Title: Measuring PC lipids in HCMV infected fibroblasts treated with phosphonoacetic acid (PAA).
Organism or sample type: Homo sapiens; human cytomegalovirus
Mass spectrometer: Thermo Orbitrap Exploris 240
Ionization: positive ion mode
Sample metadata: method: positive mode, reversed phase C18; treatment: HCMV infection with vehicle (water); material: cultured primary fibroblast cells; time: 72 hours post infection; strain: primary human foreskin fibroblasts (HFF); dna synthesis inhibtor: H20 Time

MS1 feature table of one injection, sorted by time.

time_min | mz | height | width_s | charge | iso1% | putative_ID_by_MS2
1.97 | 231.0350 | 8.8e5 | 32 | 1 | 4 |
2.02 | 347.0644 | 9.5e5 | 25 | - | - |
2.23 | 513.8424 | 2.6e6 | 5 | - | - |
2.23 | 485.8112 | 1.5e6 | 5 | - | - |
2.47 | 273.0910 | 1.1e6 | 35 | - | - |
2.78 | 513.8423 | 6.9e6 | 4 | - | - |
2.78 | 485.8112 | 3.2e6 | 4 | - | - |
4.42 | 315.1743 | 1.2e6 | 14 | 1 | 28 | C23H23O+
4.60 | 496.3396 | 5.2e6 | 15 | 1 | 29 | LPC 16:0, C24H50NO7P [M+H]+
4.67 | 522.3552 | 4.4e6 | 20 | 1 | 29 | LPC 18:1, C26H52NO7P [M+H]+
4.68 | 480.3084 | 9.5e5 | 18 | 1 | 26 | LPE 18:1, C23H46NO7P [M+H]+
5.00 | 904.6928 | 1.0e6 | 6 | 1 | 55 |
5.04 | 256.2634 | 2.1e7 | 30 | - | - |
5.08 | 257.2667 | 3.5e6 | 34 | 1 | 9 |
5.10 | 962.7345 | 1.1e6 | 6 | 1 | 60 |
5.13 | 482.3240 | 1.6e6 | 8 | 1 | 24 |
5.16 | 683.5430 | 1.9e6 | 7 | 1 | 44 |
5.18 | 353.2662 | 2.5e7 | 8 | 1 | 23 |
5.18 | 313.2736 | 8.7e6 | 8 | 1 | 19 | C19H37O3+
5.18 | 331.2843 | 6.0e6 | 8 | 1 | 23 |
5.18 | 524.3708 | 4.8e6 | 9 | 1 | 32 | LPC 18:0, C26H54NO7P [M+H]+
5.18 | 348.3108 | 1.3e6 | 8 | 1 | 23 |
5.18 | 369.2401 | 1.2e6 | 8 | 1 | 19 |
5.18 | 743.5430 | 9.1e5 | 8 | 1 | 44 |
5.20 | 1020.7766 | 1.2e6 | 6 | 1 | 69 |
5.20 | 519.4051 | 9.5e5 | 6 | 2 | 72 |
5.23 | 282.2791 | 1.3e6 | 9 | 1 | 27 |
5.28 | 548.4260 | 1.5e6 | 6 | 2 | 66 |
5.28 | 1078.8189 | 1.1e6 | 6 | 1 | 55 |
5.32 | 413.3237 | 8.5e6 | 7 | 1 | 25 |
5.32 | 391.3418 | 1.9e6 | 6 | 1 | 25 |
5.32 | 450.4151 | 1.2e6 | 7 | 1 | 26 |
5.34 | 577.4470 | 2.2e6 | 5 | 2 | 61 |
5.34 | 1136.8599 | 1.1e6 | 5 | 1 | 66 |
5.34 | 492.4620 | 1.1e6 | 8 | 1 | 30 |
5.40 | 606.4679 | 2.5e6 | 5 | 2 | 66 |
5.42 | 367.2818 | 1.3e6 | 6 | 1 | 27 |
5.44 | 439.3393 | 1.4e6 | 6 | 1 | 28 |
5.47 | 455.3342 | 4.6e6 | 6 | 1 | 25 |
5.47 | 635.4888 | 2.4e6 | 5 | 2 | 90 |
5.47 | 415.3417 | 1.2e6 | 6 | 1 | 29 | C24H47O5+
5.53 | 339.2869 | 6.6e6 | 6 | 1 | 22 |
5.53 | 664.5098 | 2.7e6 | 5 | 2 | 70 |
5.53 | 317.3050 | 1.3e6 | 6 | 1 | 22 |
5.55 | 729.5637 | 8.9e5 | 7 | 1 | 58 |
5.56 | 284.2947 | 2.8e7 | 9 | 1 | 18 |
5.56 | 306.2767 | 1.3e6 | 5 | - | - |
5.58 | 693.5306 | 2.1e6 | 6 | 2 | 74 |
5.61 | 365.3026 | 3.4e6 | 6 | 1 | 16 |
5.63 | 397.2714 | 4.4e6 | 6 | 1 | 25 |
5.63 | 418.3891 | 1.7e6 | 6 | - | - |
5.63 | 517.2720 | 1.5e6 | 6 | - | - |
5.63 | 784.6840 | 9.0e5 | 5 | - | - |
5.64 | 381.2975 | 1.2e8 | 6 | 1 | 22 |
5.64 | 341.3050 | 6.1e7 | 6 | 1 | 21 | C21H41O3+
5.64 | 359.3156 | 4.7e7 | 6 | 1 | 23 |
5.64 | 739.6056 | 2.6e7 | 5 | 1 | 46 | C42H84NaO8+
5.64 | 747.5916 | 2.0e7 | 4 | 1 | 43 |
5.64 | 376.3421 | 1.5e7 | 6 | 1 | 24 |
5.64 | 769.6470 | 3.9e6 | 6 | 1 | 46 |
5.64 | 746.5951 | 3.8e6 | 4 | - | - |
5.64 | 763.5658 | 3.1e6 | 4 | 1 | 64 |
5.64 | 285.2788 | 2.0e6 | 6 | 1 | 27 | C18H37O2+
5.64 | 267.2682 | 1.5e6 | 6 | - | - | C18H35O+
5.64 | 460.4359 | 1.2e6 | 6 | - | - |
5.64 | 722.5519 | 9.2e5 | 8 | 2 | 126 |
5.64 | 762.5693 | 9.0e5 | 4 | - | - |
5.66 | 771.5743 | 1.1e7 | 8 | 1 | 48 |
5.66 | 506.3838 | 1.6e6 | 33 | 1 | 43 |
5.68 | 751.5727 | 1.2e6 | 4 | 2 | 66 |
5.71 | 280.1623 | 1.6e6 | 29 | - | - |
5.71 | 781.0953 | 1.1e6 | 4 | - | - |
5.72 | 806.5527 | 8.6e5 | 28 | - | - |
5.74 | 494.4110 | 3.7e6 | 31 | - | - |
5.74 | 452.3641 | 2.0e6 | 32 | - | - |
5.76 | 809.6142 | 1.1e6 | 4 | - | - |
5.77 | 414.2695 | 6.9e6 | 33 | 1 | 15 |
5.77 | 441.3550 | 9.3e5 | 5 | 1 | 36 |
5.79 | 480.3954 | 2.5e6 | 33 | - | - |
5.80 | 819.5168 | 2.1e6 | 24 | 1 | 60 |
5.82 | 413.2661 | 2.7e7 | 35 | - | - |
5.82 | 465.3766 | 7.8e6 | 33 | - | - |
5.84 | 803.5430 | 2.3e7 | 26 | 1 | 52 |
5.84 | 800.5943 | 1.1e6 | 27 | - | - |
5.87 | 393.2906 | 5.8e6 | 29 | 1 | 12 |
5.88 | 436.3255 | 8.8e5 | 25 | - | - |
5.93 | 371.3155 | 2.8e6 | 24 | 1 | 31 | Di(2-ethylhexyl) adipate, C22H42O4 [M+H]+
5.95 | 464.3732 | 2.5e7 | 33 | - | - | C28H50NO4+
5.95 | 757.5951 | 1.5e6 | 5 | 1 | 41 |
5.95 | 367.3183 | 1.5e6 | 5 | - | - |
5.96 | 391.2842 | 1.5e8 | 30 | 1 | 26 |
5.96 | 492.4045 | 5.9e7 | 33 | 1 | 33 |
5.96 | 478.3889 | 4.7e7 | 32 | 1 | 32 | C29H52NO4+
5.96 | 450.3576 | 3.9e7 | 32 | 1 | 30 | C27H48NO4+
5.96 | 279.1590 | 9.0e6 | 29 | - | - |
5.96 | 961.6739 | 1.3e6 | 5 | 1 | 57 |
5.96 | 571.3963 | 1.2e6 | 5 | - | - |
5.96 | 369.3515 | 9.6e5 | 5 | - | - |
5.98 | 435.3216 | 3.6e6 | 26 | - | - |
5.98 | 1153.7194 | 2.6e6 | 4 | 1 | 68 |
5.98 | 261.1485 | 1.5e6 | 28 | 1 | 17 |
6.00 | 798.5877 | 7.2e6 | 27 | 1 | 49 |
6.00 | 1175.7021 | 1.3e6 | 5 | 1 | 98 |
6.01 | 429.2401 | 7.1e6 | 32 | 1 | 28 |
6.03 | 590.4331 | 1.8e6 | 16 | - | - |
6.03 | 466.3798 | 1.4e6 | 29 | - | - |
6.04 | 489.3127 | 1.5e6 | 14 | 1 | 31 | C29H46O4P+
6.04 | 409.3285 | 1.5e6 | 4 | - | - |
6.08 | 338.3417 | 7.2e6 | 38 | 1 | 26 | C22H43NO [M+H]+
6.09 | 1082.6925 | 8.6e5 | 5 | 1 | 70 |
6.12 | 776.5800 | 1.5e6 | 7 | 1 | 50 |
6.14 | 576.4174 | 1.3e6 | 17 | - | - |
6.16 | 366.3730 | 4.3e6 | 17 | 1 | 29 |
6.20 | 1249.7392 | 8.7e5 | 5 | 1 | 62 |
6.20 | 1227.7568 | 8.6e5 | 4 | 1 | 66 |
6.24 | 838.5593 | 1.9e6 | 6 | 1 | 59 | C46H81NO10P+
6.24 | 843.5145 | 1.2e6 | 6 | 1 | 45 |
6.32 | 852.5593 | 1.5e6 | 6 | 1 | 46 | PI 34:2, C43H79O13P [M+NH4]+
6.32 | 857.5149 | 9.7e5 | 7 | 1 | 56 | C43H79O13P [M+Na]+
6.35 | 881.5146 | 1.0e6 | 6 | 1 | 65 |
6.36 | 1024.6775 | 6.6e6 | 4 | 1 | 54 |
6.36 | 1046.6595 | 6.4e6 | 4 | 1 | 62 |
6.36 | 876.5593 | 2.0e6 | 5 | 1 | 54 |
6.36 | 726.5025 | 1.2e6 | 12 | 1 | 38 |
6.38 | 675.5434 | 9.1e6 | 7 | 1 | 41 | C37H76N2O6P+
6.38 | 697.5253 | 1.1e6 | 7 | 1 | 54 |
6.38 | 771.5146 | 9.1e5 | 5 | 1 | 36 |
6.43 | 902.5750 | 4.8e6 | 5 | 1 | 51 | PI 38:5, C47H81O13P [M+NH4]+
6.43 | 907.5303 | 2.6e6 | 5 | 1 | 54 | C47H81O13P [M+Na]+
6.43 | 625.5188 | 1.1e6 | 6 | 1 | 46 |
6.43 | 885.5486 | 1.0e6 | 5 | 1 | 59 | C47H81O13P [M+H]+
6.43 | 929.5125 | 9.6e5 | 5 | 1 | 56 |
6.46 | 339.2893 | 2.0e6 | 6 | 1 | 22 | C21H39O3+
6.46 | 702.5071 | 1.9e6 | 11 | 1 | 49 | PC 30:2, C38H72NO8P [M+H]+
6.46 | 720.5379 | 8.8e5 | 5 | 1 | 46 |
6.48 | 678.5067 | 1.9e7 | 9 | 1 | 41 | C36H72NO8P [M+H]+
6.48 | 792.5748 | 3.5e6 | 6 | 1 | 45 |
6.48 | 797.5303 | 3.0e6 | 6 | 1 | 49 |
6.48 | 775.5480 | 1.7e6 | 6 | 1 | 44 |
6.48 | 819.5136 | 1.1e6 | 7 | 1 | 51 |
6.49 | 701.5591 | 1.2e7 | 8 | 1 | 44 | SM 34:2;O2, C39H77N2O6P [M+H]+
6.49 | 723.5411 | 1.5e6 | 7 | 1 | 37 | C39H77N2NaO6P+
6.49 | 700.4886 | 1.1e6 | 9 | 1 | 33 | C36H72NNaO8P+
6.52 | 884.6067 | 4.8e6 | 4 | 1 | 53 |
6.52 | 862.6247 | 4.6e6 | 4 | 1 | 51 | C46H88NO13+
6.52 | 240.2686 | 2.4e6 | 5 | 1 | 14 | C16H34N+
6.59 | 689.5591 | 5.6e6 | 7 | 1 | 42 |
6.59 | 854.5752 | 3.9e6 | 5 | 1 | 48 | PI 34:1, C43H81O13P [M+NH4]+
6.59 | 859.5308 | 2.8e6 | 6 | 1 | 53 | C43H81O13P [M+Na]+
6.59 | 577.5189 | 2.5e6 | 5 | 1 | 40 | C37H69O4+
6.59 | 728.5227 | 2.4e6 | 17 | 1 | 44 | PC 32:3, C40H74NO8P [M+H]+
6.59 | 429.3725 | 1.8e6 | 5 | 1 | 34 | C29H49O2+
6.59 | 837.5485 | 1.7e6 | 6 | 1 | 46 | C43H81O13P [M+H]+
6.59 | 719.5694 | 1.5e6 | 7 | 1 | 39 |
6.59 | 878.5751 | 1.1e6 | 6 | 1 | 47 | PI 36:3, C45H81O13P [M+NH4]+
6.59 | 881.5124 | 8.8e5 | 5 | 1 | 47 |
6.59 | 818.5905 | 8.6e5 | 5 | 1 | 49 | C44H85NO10P+
6.62 | 704.5223 | 3.0e7 | 14 | 1 | 43 | PC 30:1, C38H74NO8P [M+H]+
6.62 | 726.5042 | 1.7e6 | 12 | 1 | 43 | C38H74NNaO8P+
6.64 | 738.5483 | 8.9e5 | 4 | - | - |
6.65 | 266.2842 | 1.3e6 | 5 | 1 | 27 | C18H36N+
6.69 | 537.5351 | 9.3e6 | 7 | 1 | 35 | C34H69N2O2+
6.69 | 638.6555 | 7.1e6 | 6 | 1 | 42 |
6.69 | 880.5907 | 5.7e6 | 7 | 1 | 52 | PI 36:2, C45H83O13P [M+NH4]+
6.69 | 624.6399 | 4.4e6 | 6 | 1 | 49 |
6.69 | 885.5461 | 3.4e6 | 7 | 1 | 51 | C45H83O13P [M+Na]+
6.69 | 603.5344 | 2.3e6 | 7 | 1 | 49 | C39H71O4+
6.69 | 596.6086 | 1.7e6 | 6 | 1 | 46 |
6.69 | 610.6242 | 1.3e6 | 6 | 1 | 44 |
6.69 | 907.5278 | 1.1e6 | 6 | 1 | 62 |
6.70 | 863.5642 | 1.8e6 | 6 | 1 | 57 | C45H83O13P [M+H]+
6.72 | 692.5223 | 4.4e6 | 12 | 1 | 45 | C37H74NO8P [M+H]+
6.72 | 766.5594 | 1.7e6 | 6 | 1 | 54 | C40H81NO10P+
6.72 | 771.5146 | 1.2e6 | 5 | 1 | 43 |
6.73 | 909.5459 | 5.0e6 | 5 | 1 | 50 |
6.73 | 931.5277 | 1.4e6 | 6 | 1 | 53 |
6.75 | 904.5905 | 1.0e7 | 6 | 1 | 60 | PI 38:4, C47H83O13P [M+NH4]+
6.75 | 627.5343 | 3.1e6 | 6 | 1 | 42 |
6.75 | 887.5640 | 2.7e6 | 6 | 1 | 55 | C47H83O13P [M+H]+
6.77 | 754.5382 | 4.0e6 | 10 | 1 | 44 |
6.77 | 752.5204 | 1.5e6 | 21 | - | - | C40H76NO8P [M+Na]+
6.78 | 730.5378 | 3.5e7 | 16 | 1 | 44 | PC 32:2, C40H76NO8P [M+H]+
6.78 | 700.5721 | 2.0e7 | 5 | 1 | 41 |
6.78 | 722.5534 | 9.6e6 | 6 | 1 | 35 |
6.78 | 801.6923 | 3.1e6 | 6 | 1 | 61 |
6.78 | 682.5611 | 2.9e6 | 5 | 1 | 57 | C40H76NO7+
6.78 | 759.6458 | 2.3e6 | 6 | 1 | 57 |
6.78 | 738.5289 | 2.0e6 | 6 | 1 | 66 |
6.78 | 787.6766 | 1.5e6 | 5 | 1 | 65 |
6.78 | 773.6617 | 1.5e6 | 5 | 1 | 56 |
6.78 | 520.5085 | 1.0e6 | 4 | - | - | C34H66NO2+
6.78 | 793.5438 | 9.3e5 | 8 | 1 | 56 |
6.78 | 733.5466 | 9.1e5 | 13 | - | - |
6.78 | 1423.1221 | 8.8e5 | 4 | - | - |
6.80 | 703.5745 | 2.9e8 | 7 | 1 | 44 |
6.80 | 1425.1217 | 2.8e6 | 5 | 1 | 78 |
6.80 | 804.5521 | 1.8e6 | 8 | 1 | 55 | C46H79NO8P+
6.80 | 726.0585 | 1.5e6 | 7 | - | - |
6.80 | 1406.1412 | 1.1e6 | 5 | 1 | 119 |
6.81 | 725.5565 | 2.4e7 | 9 | 1 | 42 |
